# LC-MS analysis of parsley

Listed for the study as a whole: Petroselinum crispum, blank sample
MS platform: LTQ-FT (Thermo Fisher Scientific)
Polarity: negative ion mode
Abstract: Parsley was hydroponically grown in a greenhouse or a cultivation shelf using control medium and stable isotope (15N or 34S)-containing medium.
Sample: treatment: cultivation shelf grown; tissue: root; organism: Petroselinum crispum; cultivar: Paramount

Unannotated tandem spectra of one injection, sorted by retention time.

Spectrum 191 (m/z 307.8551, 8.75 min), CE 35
(74.9410,461)
(76.0008,579)
(87.0555,516)
(91.8607,617)
(92.0844,512)
(92.0883,556)
(106.9130,543)
(106.9182,448)
(106.9230,528)
(114.0496,635)
(140.9606,549)
(152.9153,505)
(254.1183,618)
(288.2503,999)

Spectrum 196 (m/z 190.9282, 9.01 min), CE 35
(146.9386,999)

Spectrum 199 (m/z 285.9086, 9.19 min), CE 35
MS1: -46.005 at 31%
(83.0765,85)
(98.1165,102)
(132.8821,102)
(147.0547,76)
(165.0004,108)
(167.9587,79)
(178.8169,75)
(185.8641,77)
(190.8236,97)
(195.8239,81)
(201.1465,79)
(218.1586,84)
(239.9031,999)
(239.9206,288)

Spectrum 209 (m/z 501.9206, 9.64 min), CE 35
(195.9102,827)
(195.9633,919)
(209.0803,723)
(213.1783,777)
(215.8389,700)
(272.2269,793)
(438.7690,891)
(442.1434,703)
(442.4340,779)
(448.5468,908)
(449.3808,999)
(479.9908,773)
(481.1396,805)
(481.3506,935)

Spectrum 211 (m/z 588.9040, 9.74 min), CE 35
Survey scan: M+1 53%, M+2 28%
(483.0731,51)
(502.5107,45)
(519.5867,41)
(520.3395,45)
(541.9033,46)
(542.8991,999)
(561.2023,103)
(562.0796,82)
(562.9581,132)
(563.8406,72)

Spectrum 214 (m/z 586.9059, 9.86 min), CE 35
(158.1011,452)
(388.1160,354)
(431.8668,464)
(482.8701,359)
(483.0734,889)
(501.8903,319)
(517.3495,471)
(518.9637,559)
(519.2180,999)
(520.7203,615)
(561.6368,584)
(562.0828,329)
(562.9589,796)
(563.8353,689)

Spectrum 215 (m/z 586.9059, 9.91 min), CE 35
(203.2419,301)
(481.1363,486)
(483.0764,497)
(483.3890,377)
(483.7244,495)
(502.4897,348)
(520.3484,462)
(520.5953,276)
(526.0965,290)
(526.4023,269)
(561.2037,457)
(562.0770,999)
(562.9585,933)
(563.8392,641)

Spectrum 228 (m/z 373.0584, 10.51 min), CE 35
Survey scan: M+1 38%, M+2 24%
(103.9844,654)
(110.0725,859)
(138.0624,775)
(138.0697,901)
(175.0069,774)
(181.8331,654)
(220.9760,806)
(221.0008,699)
(316.2667,678)
(346.1391,865)
(348.1726,973)
(358.0060,999)
(364.9793,750)
(365.0904,745)

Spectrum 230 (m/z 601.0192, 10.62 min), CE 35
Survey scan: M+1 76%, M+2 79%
(234.9746,256)
(242.7516,196)
(253.2057,242)
(456.2072,320)
(516.9769,544)
(517.7250,999)
(518.5402,185)
(518.9256,265)
(519.2186,932)
(540.5285,325)
(560.7617,452)
(561.6400,300)
(562.0778,480)
(562.9551,983)

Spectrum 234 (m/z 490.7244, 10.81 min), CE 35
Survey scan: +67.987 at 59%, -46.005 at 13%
(216.9096,75)
(370.1808,41)
(406.8012,70)
(406.8659,270)
(444.7191,999)
(480.1747,40)
(481.1433,61)
(483.7217,41)

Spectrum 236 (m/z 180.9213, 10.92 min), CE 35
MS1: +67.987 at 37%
(96.9600,243)
(149.0455,19)
(163.0612,72)
(180.9213,999)

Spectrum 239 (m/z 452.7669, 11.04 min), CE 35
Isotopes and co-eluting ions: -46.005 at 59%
(141.8360,395)
(147.8915,342)
(206.0683,301)
(206.1219,619)
(239.8944,364)
(239.9036,314)
(330.7956,371)
(333.0583,737)
(333.1224,356)
(368.8090,999)
(432.3589,416)
(432.4108,342)
(432.4970,367)
(432.6760,466)
